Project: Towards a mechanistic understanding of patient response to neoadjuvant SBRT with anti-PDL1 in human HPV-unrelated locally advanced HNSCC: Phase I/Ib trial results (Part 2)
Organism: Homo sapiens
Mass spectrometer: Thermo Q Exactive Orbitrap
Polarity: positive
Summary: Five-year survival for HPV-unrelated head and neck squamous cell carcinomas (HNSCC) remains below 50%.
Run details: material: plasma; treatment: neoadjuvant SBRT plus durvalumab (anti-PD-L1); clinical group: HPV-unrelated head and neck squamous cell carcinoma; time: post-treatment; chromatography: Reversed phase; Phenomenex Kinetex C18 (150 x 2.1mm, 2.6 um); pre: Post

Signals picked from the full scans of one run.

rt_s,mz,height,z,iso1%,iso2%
36,92.024,1.8e5,-,-,-
36,133.976,1.7e5,-,-,-
36,284.985,1.7e5,-,-,-
36,203.059,1.4e5,-,-,-
36,182.962,1.4e5,-,-,-
36,236.921,1.3e5,-,-,-
36,91.528,1.2e5,-,-,-
36,103.548,1.2e5,-,-,-
36,188.023,1.1e5,-,-,-
36,148.027,1.1e5,-,-,-
36,373.916,8.7e4,-,-,-
36,92.043,7.9e4,-,-,-
36,128.982,7.5e4,-,-,-
36,109.042,4.3e5,-,-,-
36,104.523,3.9e5,-,-,-
36,143.011,3.8e5,-,-,-
36,362.885,3.5e5,-,-,-
36,300.963,2.9e5,-,-,-
36,155.505,2.8e5,-,-,-
36,81.014,2.7e5,-,-,-
36,320.923,2.6e5,-,-,-
36,474.832,2.4e5,-,-,-
36,341.436,2.2e5,-,-,-
36,115.086,2.0e5,-,-,-
36,74.975,2.0e5,-,-,-
36,70.511,1.9e5,-,-,-
36,212.032,1.9e5,-,-,-
36,142.071,1.8e5,-,-,-
36,71.530,1.7e5,-,-,-
36,93.024,1.5e5,-,-,-
36,85.515,1.3e5,-,-,-
36,170.009,1.1e5,-,-,-
36,119.995,1.1e5,-,-,-
36,148.515,8.8e4,-,-,-
37,396.885,4.4e5,-,-,-
37,113.035,3.0e5,-,-,-
37,104.532,2.4e5,-,-,-
37,437.911,2.0e5,-,-,-
37,93.015,1.8e5,-,-,-
37,129.102,1.2e5,-,-,-
37,140.015,1.2e5,-,-,-
37,182.902,1.0e5,-,-,-
37,532.859,4.3e5,-,-,-
37,606.864,3.8e5,-,-,-
37,616.824,3.5e5,-,-,-
37,300.915,2.3e5,-,-,-
37,318.937,1.9e5,-,-,-
37,253.047,1.6e5,-,-,-
37,154.907,1.1e5,-,-,-
37,268.961,7.8e4,-,-,-
37,826.804,3.6e5,-,-,-
37,130.492,3.6e5,-,-,-
37,662.852,3.4e5,-,-,-
37,674.851,3.3e5,-,-,-
37,206.954,2.4e5,-,-,-
37,224.927,2.3e5,-,-,-
37,292.914,2.2e5,-,-,-
37,414.867,1.6e5,-,-,-
37,321.034,1.6e5,-,-,-
37,157.083,1.3e5,-,-,-
37,109.978,1.3e5,-,-,-
38,680.868,3.9e5,-,-,-
38,261.960,3.8e5,-,-,-
38,304.895,3.8e5,-,-,-
38,748.855,3.6e5,-,-,-
38,597.873,3.4e5,-,-,-
38,968.795,3.4e5,-,-,-
38,151.005,3.3e5,-,-,-
38,816.844,2.9e5,-,-,-
38,440.870,2.2e5,-,-,-
38,139.497,1.8e5,-,-,-
38,508.857,1.6e5,-,-,-
38,644.832,8.9e4,-,-,-
38,733.848,4.3e5,-,-,-
38,767.841,4.0e5,-,-,-
38,801.836,3.3e5,-,-,-
38,835.829,2.9e5,-,-,-
38,869.823,2.6e5,-,-,-
38,531.013,2.2e5,-,-,-
38,563.879,1.9e5,-,-,-
38,903.816,1.4e5,-,-,-
38,372.882,1.4e5,-,-,-
38,129.052,1.1e5,-,-,-
38,239.088,1.1e5,-,-,-
38,474.939,1.1e5,-,-,-
38,666.987,8.1e4,-,-,-
38,161.128,4.1e5,-,-,-
38,676.856,4.1e5,-,-,-
38,744.843,4.1e5,-,-,-
38,710.849,3.7e5,-,-,-
38,313.035,3.3e5,-,-,-
38,259.064,2.9e5,-,-,-
38,463.025,2.6e5,-,-,-
38,173.078,2.5e5,-,-,-
38,395.038,2.3e5,-,-,-
38,336.015,1.7e5,-,-,-
38,82.026,1.4e5,-,-,-
38,245.048,1.2e5,-,-,-
38,132.987,1.2e5,-,-,-
38,193.131,1.0e5,-,-,-
38,697.848,3.5e5,1,62,-
38,170.092,3.4e5,-,-,-
38,765.836,3.4e5,1,53,-
38,263.013,3.0e5,-,-,-
38,799.829,2.9e5,-,-,-
38,833.823,2.5e5,-,-,-
38,306.976,2.2e5,-,-,-
38,448.884,1.4e5,-,-,-
39,188.175,4.3e5,-,-,-
39,278.893,2.9e5,-,-,-
39,504.868,2.4e5,-,-,-
39,255.120,1.6e5,-,-,-
39,192.074,1.5e5,-,-,-
39,122.924,1.3e5,-,-,-
39,204.923,9.9e4,-,-,-
39,186.912,2.3e5,-,-,-
39,121.974,1.5e5,-,-,-
39,112.896,1.2e5,-,-,-
39,177.025,4.2e5,-,-,-
39,244.870,1.7e5,-,-,-
40,115.063,4.2e5,-,-,-
40,106.050,4.0e5,-,-,-
40,308.954,3.9e5,-,-,-
40,142.901,3.6e5,-,-,-
40,163.110,3.5e5,-,-,-
40,189.134,3.3e5,-,-,-
40,280.847,3.2e5,-,-,-
40,155.042,2.9e5,-,-,-
40,118.061,2.9e5,-,-,-
40,250.995,2.7e5,-,-,-
40,239.013,2.5e5,-,-,-
40,714.667,1.1e5,-,-,-
40,540.791,3.3e5,-,-,-
40,205.068,2.1e5,-,-,-
40,180.904,2.0e5,-,-,-
40,119.083,2.0e5,-,-,-
40,99.512,9.3e4,-,-,-
40,79.042,3.3e5,-,-,-
40,126.022,3.2e5,-,-,-
41,187.058,2.5e5,-,-,-
41,645.038,4.3e5,-,-,-
41,68.997,4.3e5,-,-,-
41,207.163,4.2e5,-,-,-
41,158.117,4.0e5,-,-,-
41,291.069,3.7e5,-,-,-
41,276.118,3.4e5,-,-,-
41,290.159,3.4e5,-,-,-
41,85.028,3.4e5,-,-,-
41,186.112,3.3e5,-,-,-
41,88.112,3.1e5,-,-,-
41,122.096,3.0e5,-,-,-
41,836.063,2.9e5,-,-,-
41,117.067,2.8e5,-,-,-
41,192.159,2.7e5,-,-,-
41,388.134,2.7e5,-,-,-
41,214.755,2.5e5,-,-,-
41,179.048,2.4e5,-,-,-
41,190.119,2.2e5,-,-,-
41,298.052,1.8e5,-,-,-
41,447.106,4.3e5,-,-,-
41,374.108,4.3e5,-,-,-
41,189.123,4.0e5,-,-,-
41,148.043,3.9e5,-,-,-
41,154.050,3.6e5,-,-,-
41,104.053,3.6e5,-,-,-
41,247.129,3.4e5,-,-,-
41,638.497,3.3e5,-,-,-
41,87.007,3.3e5,-,-,-
41,262.037,3.2e5,-,-,-
41,153.138,3.0e5,-,-,-
41,527.001,2.9e5,-,-,-
41,219.098,2.8e5,-,-,-
41,245.076,2.8e5,-,-,-
41,134.027,2.6e5,-,-,-
41,69.070,2.6e5,-,-,-
41,162.058,2.4e5,-,-,-
41,156.138,2.3e5,-,-,-
41,197.006,2.3e5,-,-,-
41,358.113,2.3e5,-,-,-
41,173.078,2.2e5,-,-,-
41,111.005,2.2e5,-,-,-
41,448.196,2.0e5,-,-,-
41,282.082,2.0e5,-,-,-
41,564.093,1.8e5,-,-,-
41,123.055,1.7e5,-,-,-
41,144.065,1.7e5,-,-,-
41,149.059,1.7e5,-,-,-
41,99.044,1.0e5,-,-,-
42,232.027,3.6e5,-,-,-
42,171.029,3.5e5,-,-,-
42,315.079,3.5e5,-,-,-
42,144.081,3.2e5,-,-,-
42,133.061,3.1e5,-,-,-
42,637.017,3.0e5,-,-,-
42,415.964,2.9e5,-,-,-
42,463.960,2.8e5,-,-,-
42,423.007,2.7e5,-,-,-
42,143.034,2.4e5,-,-,-
42,655.987,2.3e5,-,-,-
42,187.096,2.2e5,-,-,-
